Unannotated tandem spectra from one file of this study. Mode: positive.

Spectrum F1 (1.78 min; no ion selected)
627.5000 : 10000

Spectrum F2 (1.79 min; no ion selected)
605.6000 : 10000

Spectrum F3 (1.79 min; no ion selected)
184.1000 : 10000

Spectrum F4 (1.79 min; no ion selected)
627.5000 : 10000

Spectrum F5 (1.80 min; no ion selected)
605.6000 : 10000

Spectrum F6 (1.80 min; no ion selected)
184.1000 : 10000

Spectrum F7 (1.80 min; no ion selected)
627.5000 : 10000

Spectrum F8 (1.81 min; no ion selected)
605.6000 : 10000

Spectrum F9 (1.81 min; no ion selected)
184.1000 : 10000

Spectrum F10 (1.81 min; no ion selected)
627.5000 : 10000

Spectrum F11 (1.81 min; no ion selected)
605.6000 : 10000

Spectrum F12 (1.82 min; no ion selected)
184.1000 : 10000

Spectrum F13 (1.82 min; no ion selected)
627.5000 : 10000

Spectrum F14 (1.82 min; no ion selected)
605.6000 : 10000

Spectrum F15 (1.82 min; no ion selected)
184.1000 : 10000

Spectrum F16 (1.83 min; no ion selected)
627.5000 : 10000

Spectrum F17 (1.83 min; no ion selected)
605.6000 : 10000

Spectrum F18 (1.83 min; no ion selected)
184.1000 : 10000

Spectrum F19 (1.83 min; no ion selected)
627.5000 : 10000

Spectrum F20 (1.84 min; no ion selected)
605.6000 : 10000

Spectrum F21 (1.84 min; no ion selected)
184.1000 : 10000

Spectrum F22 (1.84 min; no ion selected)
627.5000 : 10000

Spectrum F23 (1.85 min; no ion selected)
605.6000 : 10000

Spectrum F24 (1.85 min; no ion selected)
184.1000 : 10000

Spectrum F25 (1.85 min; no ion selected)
627.5000 : 10000

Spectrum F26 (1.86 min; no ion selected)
605.6000 : 10000

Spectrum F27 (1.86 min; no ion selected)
184.1000 : 10000

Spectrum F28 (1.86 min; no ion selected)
627.5000 : 10000

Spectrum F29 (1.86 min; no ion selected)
605.6000 : 10000

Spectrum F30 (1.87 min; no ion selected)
184.1000 : 10000

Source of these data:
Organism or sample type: Mus musculus
MS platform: Agilent 6460 QQQ
Preparation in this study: Liver extracted with 80% methanol; condensates separated by centrifugation; fractions methanol-extracted, reconstituted in 70% acetonitrile, spiked with SPLASH LIPIDOMIX; C18 reversed-phase LC, Agilent 6460 QQQ targeted.
Extract: no heat step
Treatment: MED1 low-complexity domain with 150 nM RNA
Fraction: aqueous
Metabolite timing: added before incubation
Material: liver metabolite extract with MED1 condensates
Method: standard dilution 1 in 20
Title: Biomolecular condensates create phospholipid-enriched microenvironments (Part 6)
